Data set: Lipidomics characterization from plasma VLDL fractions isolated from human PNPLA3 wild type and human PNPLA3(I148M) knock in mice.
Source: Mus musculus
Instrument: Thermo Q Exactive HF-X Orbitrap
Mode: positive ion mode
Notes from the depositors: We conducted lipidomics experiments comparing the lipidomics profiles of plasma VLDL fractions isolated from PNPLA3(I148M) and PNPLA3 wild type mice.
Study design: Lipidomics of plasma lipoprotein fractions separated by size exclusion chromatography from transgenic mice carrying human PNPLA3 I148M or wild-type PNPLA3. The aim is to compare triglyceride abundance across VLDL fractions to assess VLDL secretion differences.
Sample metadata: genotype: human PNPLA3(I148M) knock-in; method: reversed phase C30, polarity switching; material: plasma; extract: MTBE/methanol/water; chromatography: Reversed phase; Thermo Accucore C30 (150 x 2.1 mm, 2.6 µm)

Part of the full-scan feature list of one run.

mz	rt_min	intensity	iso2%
1042.928	14.52	5.8e5	-
1003.842	14.52	4.5e5	-
550.629	14.53	7.7e6	9
1071.940	14.53	1.8e6	29
1043.941	14.53	6.2e5	19
1068.943	14.53	4.2e5	33
981.861	14.55	4.4e5	-
963.907	14.56	5.3e6	25
227.070	14.56	7.4e5	-
786.601	14.64	3.5e5	-
758.222	15.04	2.2e6	54
225.171	15.61	4.3e6	-
663.580	15.82	5.4e5	-
658.625	15.83	5.6e5	-
605.584	15.95	1.4e6	9
610.541	15.95	1.1e6	-
832.241	16.18	1.7e6	70
587.549	16.20	4.3e5	-
565.567	16.21	5.4e5	-
226.174	16.33	5.3e5	-
712.609	16.42	9.4e5	14
717.565	16.42	7.4e5	-
505.510	16.55	4.2e5	-
648.572	16.61	3.8e5	-
906.260	16.99	1.4e6	-
907.261	17.01	1.3e6	51
246.101	17.11	6.1e5	-
691.612	17.12	2.9e6	13
686.657	17.12	2.6e6	11
649.661	17.12	9.8e5	14
669.630	17.14	1.7e6	-
671.642	17.14	9.2e5	-
757.694	17.14	8.4e5	-
552.478	17.14	4.8e5	-
369.352	17.15	2.1e6	-
563.444	17.15	1.3e6	-
939.850	17.15	3.7e5	-
558.489	17.18	1.2e6	-
980.279	17.62	1.4e6	86
961.832	17.67	7.7e5	28
939.850	17.67	7.0e5	56
676.603	17.78	4.0e5	-
967.881	17.97	3.1e6	53
989.863	17.97	3.0e6	25
947.912	17.97	1.0e6	23
1055.945	17.97	3.8e5	-
209.176	18.14	1.3e6	-
1054.298	18.15	1.2e6	97
719.647	18.18	4.0e5	-
241.202	18.20	3.4e5	-
533.541	18.26	4.1e5	-
230.124	18.26	3.6e5	-
967.881	18.49	6.1e6	49
989.863	18.49	5.9e6	25
984.907	18.49	1.1e6	25
1055.945	18.49	7.4e5	28
947.912	18.51	1.4e6	21
1128.317	18.59	9.5e5	-
341.266	19.69	4.1e5	-
328.254	19.78	5.1e5	-
561.572	19.84	3.4e5	-
877.783	20.02	4.2e5	-
327.250	20.16	2.5e6	-
877.784	20.22	4.0e5	-
896.771	20.38	5.9e5	-
399.308	20.40	4.5e5	-
213.110	20.40	3.9e5	-
946.787	20.48	3.9e5	-
973.867	20.51	5.9e5	28
968.918	20.51	5.6e5	-
870.756	20.51	3.8e5	-
920.771	20.53	7.8e5	-
215.079	20.65	4.5e5	-
922.786	20.67	3.7e5	-
896.771	20.69	5.4e5	-
846.755	20.78	8.2e5	22
903.742	20.82	5.7e5	-
898.786	20.84	2.2e6	25
872.771	20.86	4.0e6	19
877.726	20.86	9.8e5	21
943.808	20.86	3.4e5	-
275.124	20.92	4.7e5	-
700.632	20.94	6.8e5	-
705.586	20.95	6.4e5	-
922.787	20.97	9.4e5	-
815.783	20.97	3.5e5	-
851.681	21.03	7.4e5	27
369.352	21.05	2.0e6	-
691.673	21.05	1.3e6	17
355.282	21.05	9.1e5	-
696.628	21.05	8.3e5	-
371.277	21.05	8.2e5	-
679.576	21.07	6.6e5	-
898.787	21.14	6.2e5	-
257.124	21.16	5.6e5	-
245.124	21.17	4.2e6	-
789.683	21.17	1.1e6	-
311.045	21.17	1.0e6	-
751.518	21.17	6.6e5	-
948.796	21.17	5.7e5	-
229.199	21.17	3.6e5	-
829.799	21.19	2.5e8	17
900.837	21.19	1.9e7	19
834.754	21.19	1.7e7	17
570.547	21.19	4.0e6	9
207.445	21.19	2.3e6	-
872.842	21.19	2.1e6	-
850.728	21.19	1.7e6	28
207.451	21.19	1.6e6	-
523.472	21.19	1.6e6	-
207.696	21.19	1.5e6	-
882.826	21.19	1.5e6	-
885.823	21.19	1.4e6	32
986.909	21.19	1.2e6	-
871.844	21.19	1.1e6	-
897.839	21.19	1.0e6	103
207.702	21.19	9.6e5	-
896.842	21.19	9.5e5	-
224.840	21.19	4.3e5	-
344.228	21.19	4.0e5	-
931.868	21.19	3.7e5	-
339.051	21.19	3.6e5	-
828.793	21.20	1.5e7	-
856.809	21.20	1.6e6	-
833.747	21.20	1.1e6	-
227.114	21.20	7.6e5	-
827.787	21.20	6.2e5	-
232.112	21.20	4.0e5	-
409.255	21.20	3.7e5	-
829.725	21.21	1.4e6	-
950.813	21.21	1.1e6	21
790.687	21.21	6.0e5	-
822.756	21.21	4.6e5	-
213.098	21.21	4.0e5	-
248.045	21.21	4.0e5	-
745.656	21.23	5.4e5	-
246.128	21.23	5.1e5	-
747.523	21.23	4.3e5	-
900.801	21.24	4.4e6	25
905.758	21.24	5.8e5	-
359.167	21.24	4.3e5	-
971.840	21.26	3.4e5	-
874.786	21.27	1.1e7	21
945.823	21.27	9.0e5	-
879.742	21.29	1.6e6	20
848.771	21.30	1.8e6	15
926.818	21.30	3.5e5	-
785.669	21.32	4.6e5	-
786.684	21.35	5.0e5	-
385.346	21.39	4.2e5	-
723.660	21.41	3.5e6	14
369.352	21.41	8.1e5	-
728.618	21.41	5.3e5	-
942.849	21.58	5.2e5	23
723.660	21.61	3.8e6	9
369.351	21.61	1.7e6	-
907.773	21.61	5.5e5	-
902.818	21.63	4.4e6	22
876.802	21.66	6.9e6	19
881.757	21.66	9.1e5	-
947.839	21.66	5.8e5	-
928.832	21.67	4.4e5	-
850.787	21.69	1.4e6	21
685.436	21.70	4.1e5	-
709.613	21.76	4.8e5	-
824.771	21.76	4.7e5	-
680.579	21.83	3.7e5	-
944.865	21.92	1.1e6	23
227.100	22.01	3.6e5	-
299.110	22.08	4.1e5	-
344.176	22.08	3.6e5	-
904.834	22.09	9.3e5	20
268.014	22.11	5.5e5	-
705.639	22.12	6.1e5	-
878.818	22.14	5.8e5	-
443.183	22.17	4.0e5	-
517.257	22.23	4.7e5	-
409.312	22.30	3.6e5	-
760.666	22.42	6.1e5	-
217.105	22.49	1.2e6	-
406.329	22.49	4.1e5	-
255.106	22.50	9.9e5	-
454.374	22.50	9.7e5	-
722.589	22.52	5.0e5	-
281.136	22.52	4.9e5	-
729.657	22.53	3.6e5	-
250.178	22.58	9.7e5	-
374.303	22.58	4.7e5	-
276.107	22.58	4.0e5	-
723.602	22.59	1.1e7	-
253.091	22.59	5.6e6	-
271.151	22.59	2.4e6	-
285.131	22.59	9.9e5	-
773.689	22.59	7.8e5	-
408.309	22.61	1.3e6	-
376.319	22.61	5.3e5	-
1007.864	22.61	3.5e5	-
704.636	22.62	2.4e6	-
350.266	22.62	4.1e5	-
880.833	22.62	3.6e5	-
759.673	22.62	3.4e5	-
725.608	22.63	1.4e6	-
721.586	22.65	9.6e5	-
739.573	22.66	3.7e5	-
724.605	22.68	5.0e6	-
343.173	22.68	2.0e6	-
275.123	22.68	5.8e5	-
268.110	22.69	6.8e5	-
310.235	22.71	6.4e5	-
394.351	22.77	1.9e6	-
244.191	22.77	8.2e5	-
304.249	22.77	4.9e5	-
493.473	22.77	4.7e5	-
723.512	22.77	3.6e5	-
701.620	22.78	1.3e7	-
685.625	22.78	7.4e6	-
681.651	22.78	4.2e6	14
366.321	22.78	2.9e6	-
305.269	22.78	2.7e6	-
410.348	22.78	2.1e6	-
391.284	22.78	1.9e6	-
349.295	22.78	1.8e6	-
663.454	22.78	1.8e6	17
984.878	22.78	1.7e6	-
350.326	22.78	1.4e6	42
657.593	22.78	1.4e6	-
699.604	22.78	1.1e6	-
436.357	22.78	1.0e6	-
702.652	22.78	9.8e5	-
226.180	22.78	7.8e5	-
666.659	22.78	7.3e5	-
219.211	22.78	6.7e5	-
377.326	22.78	6.7e5	-
683.609	22.78	6.6e5	-
386.378	22.78	6.5e5	-
474.390	22.78	6.0e5	-
239.127	22.78	5.5e5	-
231.159	22.78	5.4e5	-
437.361	22.78	5.2e5	-
270.243	22.78	5.1e5	-
331.112	22.78	4.7e5	-
277.128	22.78	4.5e5	-
336.326	22.78	4.5e5	-
203.139	22.78	3.9e5	-
521.506	22.78	3.9e5	-
667.614	22.78	3.8e5	-
369.352	22.79	1.5e8	4
675.678	22.79	3.2e7	12
338.342	22.79	4.1e6	-
422.342	22.79	4.0e6	6
322.295	22.79	3.8e6	-
228.196	22.79	3.4e6	-
1026.997	22.79	3.0e6	36
438.379	22.79	2.1e6	-
674.672	22.79	2.0e6	-
243.211	22.79	1.5e6	-
250.988	22.79	1.1e6	-
680.481	22.79	1.1e6	-
257.226	22.79	1.0e6	-
287.273	22.79	9.9e5	-
680.635	22.79	9.4e5	-
746.715	22.79	9.3e5	-
303.180	22.79	9.3e5	-
215.180	22.79	8.7e5	-
424.363	22.79	8.7e5	-
333.300	22.79	8.2e5	-
259.242	22.79	7.5e5	71
236.187	22.79	7.5e5	-
718.647	22.79	6.9e5	-
282.279	22.79	6.8e5	-
247.242	22.79	6.5e5	-
233.226	22.79	6.4e5	-
336.311	22.79	5.9e5	-
203.180	22.79	5.4e5	-
273.258	22.79	5.4e5	-
419.315	22.79	5.2e5	-
219.086	22.79	5.1e5	-
201.164	22.79	4.8e5	-
229.155	22.79	4.6e5	-
658.651	22.79	4.3e5	-
217.195	22.79	4.3e5	-
229.194	22.79	4.1e5	-
231.094	22.79	4.1e5	-
279.093	22.79	4.0e5	-
245.226	22.79	3.6e5	-
380.337	22.81	8.7e5	-
293.233	22.81	6.2e5	-
498.400	22.81	4.5e5	-
271.227	22.81	4.5e5	-
354.337	22.81	4.4e5	-
393.320	22.81	4.3e5	-
209.154	22.81	3.5e5	-
244.166	22.81	3.5e5	-
408.368	22.82	5.8e5	-
278.269	22.82	4.4e5	-
227.212	22.84	4.2e5	-
213.160	22.84	3.9e5	-
231.109	22.85	3.6e6	-
395.350	22.85	6.3e5	-
255.106	22.91	1.1e6	-
374.303	22.93	5.0e5	-
350.266	22.93	4.1e5	-
409.312	22.94	3.8e5	-
283.224	22.97	3.5e5	-
213.196	22.99	5.7e5	-
685.436	23.08	3.8e5	-
267.106	23.15	5.6e6	-
285.131	23.16	1.0e6	-
364.342	23.19	3.4e5	-
413.266	23.22	4.6e5	-
376.319	23.24	5.4e5	-
339.139	23.25	4.6e5	-
517.257	23.29	5.1e5	-
207.085	23.29	3.9e5	-
724.605	23.35	5.7e6	-
786.685	23.44	5.6e5	-
774.692	23.53	4.8e5	-
272.155	23.56	3.6e5	-
281.122	23.59	3.7e5	-
333.188	23.63	4.9e5	-
279.106	23.67	4.0e5	-
546.285	23.78	4.5e5	-
205.130	23.80	1.4e6	-
215.079	23.86	4.9e5	-
213.110	23.88	4.4e5	-
269.065	23.89	4.0e5	-
1005.858	23.95	1.5e6	-
250.178	23.95	1.0e6	-
704.636	24.01	2.7e6	-
680.579	24.07	4.0e5	-
415.211	24.07	3.4e5	-
271.152	24.08	2.5e6	-
985.884	24.10	7.4e5	-
319.172	24.14	3.8e5	-
343.173	24.30	2.0e6	-
739.572	24.45	4.5e5	-
1007.864	24.48	3.9e5	-
703.632	24.49	5.8e6	-
760.666	24.49	5.8e5	-
254.094	24.50	6.0e5	-
1006.861	24.58	1.0e6	-
679.576	24.58	8.5e5	-
722.590	24.58	5.6e5	-
406.329	24.59	4.5e5	-
215.125	24.62	4.9e5	-
721.586	24.65	1.2e6	-
705.639	24.65	6.8e5	-
227.100	24.65	3.7e5	-
299.110	24.82	4.5e5	-
310.235	24.84	6.5e5	-
709.614	24.87	5.3e5	-
265.091	24.97	3.9e5	-
392.313	24.99	4.5e5	-
723.602	25.00	1.1e7	-
708.610	25.00	2.1e6	-
234.097	25.01	8.3e5	-
443.183	25.01	4.9e5	-
725.608	25.10	1.6e6	-
408.309	25.10	1.6e6	-
688.640	25.10	5.8e5	-
344.176	25.15	3.7e5	-
439.383	25.16	5.6e5	-
707.607	25.25	3.9e6	-
275.123	25.28	8.9e5	-
297.122	25.28	4.5e5	-
303.118	25.29	1.6e6	-
202.130	25.29	1.5e6	-
355.282	25.29	1.1e6	-
225.096	25.31	5.6e6	-
327.250	25.31	3.7e6	-
206.104	25.31	1.2e6	-
415.303	25.31	5.8e5	-
226.191	25.31	5.4e5	-
341.266	25.31	4.7e5	-
277.140	25.31	4.5e5	-
457.277	25.31	3.4e5	-
209.102	25.32	4.9e6	-
217.105	25.32	1.8e6	-
371.277	25.32	1.5e6	-
215.150	25.32	1.2e6	-
399.308	25.32	8.9e5	-
253.127	25.32	8.6e5	-
213.087	25.32	7.9e5	-
443.335	25.32	5.4e5	-
255.075	25.32	4.5e5	-
260.135	25.32	4.3e5	-
224.176	25.32	3.5e5	-
240.108	25.32	3.5e5	-
239.112	25.34	1.9e7	-
203.114	25.34	6.0e6	4
201.135	25.34	5.9e6	-
253.166	25.34	3.9e6	-
273.167	25.34	1.6e6	-
208.119	25.34	1.3e6	-
281.197	25.34	1.0e6	-
295.249	25.34	5.9e5	-
243.182	25.34	5.8e5	-
243.111	25.34	5.8e5	-
231.145	25.34	5.7e5	-
283.176	25.34	5.2e5	-
